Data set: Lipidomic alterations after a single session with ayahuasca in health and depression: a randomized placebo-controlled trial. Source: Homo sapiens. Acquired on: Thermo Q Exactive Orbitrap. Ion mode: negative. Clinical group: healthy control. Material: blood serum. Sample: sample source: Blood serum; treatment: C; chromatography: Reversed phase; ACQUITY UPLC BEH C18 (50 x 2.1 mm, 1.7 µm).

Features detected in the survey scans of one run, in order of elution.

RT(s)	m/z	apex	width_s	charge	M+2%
3	552.7657	6.2e4	4	-	-
7	330.8418	8.1e4	4	-	-
7	275.0775	7.1e4	6	-	-
7	213.9276	5.9e4	5	-	-
8	210.9388	2.6e5	12	-	-
8	325.3112	1.0e5	5	-	-
8	465.4310	1.0e5	4	-	-
8	275.1139	6.0e4	10	-	-
8	350.8988	1.2e5	8	-	-
8	339.3266	1.0e5	3	-	-
8	195.9059	8.5e4	17	-	-
8	268.9460	7.8e4	7	-	-
8	117.0558	7.1e4	6	-	-
9	426.8796	3.9e5	6	1	28
9	340.9305	2.6e5	6	-	-
9	418.9076	1.4e5	6	-	-
9	262.9533	1.3e5	4	-	-
9	471.1182	1.1e5	11	-	-
9	234.9136	1.1e5	13	-	-
9	579.5361	1.1e5	3	-	-
9	210.9211	9.0e4	7	-	-
9	272.9221	8.9e4	10	-	-
9	200.9864	8.5e4	11	-	-
9	504.8571	8.4e4	8	-	-
9	500.1517	7.3e4	9	-	-
9	167.0713	6.8e4	11	-	-
9	267.2329	6.3e4	9	-	-
10	216.9094	2.3e5	6	-	-
10	234.9758	1.7e5	35	-	-
10	191.0197	1.4e5	9	-	-
10	387.2025	8.9e4	15	-	-
10	303.1447	8.9e4	9	-	-
10	331.1759	8.6e4	6	-	-
10	116.0798	6.9e4	6	-	-
11	532.8883	8.0e4	7	-	-
11	233.0301	6.4e4	7	-	-
11	125.9001	2.7e5	12	-	-
11	171.8315	1.6e5	10	-	-
11	163.0248	1.5e5	13	-	-
11	261.0616	7.4e4	9	-	-
11	185.0453	7.3e4	8	-	-
11	205.0354	7.2e4	15	-	-
11	163.0764	6.9e4	6	-	-
11	197.0820	6.6e4	9	-	-
12	159.0298	8.9e4	12	-	-
12	472.8070	7.9e4	9	-	-
12	388.8791	7.5e4	4	-	-
12	419.2285	6.9e4	10	-	-
13	334.8636	1.1e5	14	-	-
13	172.9644	9.5e4	33	-	-
13	225.7960	8.8e4	12	-	-
13	184.0978	7.6e4	13	-	-
13	209.0134	7.5e4	9	-	-
14	208.8529	6.1e4	10	-	-
14	221.8005	9.3e4	38	-	-
14	147.9465	8.9e4	29	-	-
14	431.2286	8.3e4	26	-	-
14	225.1131	6.7e4	13	-	-
15	275.9713	1.0e5	34	-	-
15	403.1969	8.6e4	16	-	-
15	275.0775	7.3e4	4	-	-
15	313.2386	6.0e4	6	-	-
16	272.8835	1.3e5	23	-	-
16	305.1606	7.6e4	15	-	-
16	117.0194	7.6e4	23	-	-
16	261.0979	6.3e4	15	-	-
16	522.8408	2.2e5	20	-	-
16	214.8327	1.7e5	6	-	-
16	286.9253	1.1e5	17	-	-
16	504.8305	9.8e4	22	-	-
16	311.2955	9.2e4	15	-	-
16	169.0506	8.2e4	13	-	-
16	255.1239	8.1e4	24	-	-
16	272.8955	7.9e4	14	-	-
16	375.1657	7.8e4	14	-	-
16	600.8185	6.8e4	19	-	-
17	337.8932	1.4e5	24	-	-
17	450.8434	1.1e5	25	-	-
17	689.7125	8.7e4	21	-	-
17	233.1030	7.4e4	8	-	-
17	116.0798	6.9e4	4	-	-
17	231.0510	6.9e4	12	-	-
17	490.9583	6.1e4	6	-	-
17	139.0400	5.8e4	5	-	-
18	183.0047	8.7e4	10	-	-
18	312.9064	8.0e4	10	-	-
18	632.7713	8.0e4	25	-	-
18	388.8795	7.7e4	8	-	-
18	197.0439	7.0e4	10	-	-
18	250.9352	7.0e4	15	-	-
18	314.7289	6.0e4	8	-	-
19	523.8406	9.0e4	15	-	-
19	175.9541	7.8e4	9	-	-
19	343.1762	7.3e4	4	-	-
20	236.9531	2.5e5	23	-	-
20	229.1445	8.5e4	13	-	-
20	253.1445	7.5e4	13	-	-
21	406.9362	2.8e5	23	-	-
21	426.8527	2.7e5	22	-	-
21	502.8335	1.6e5	17	1	-
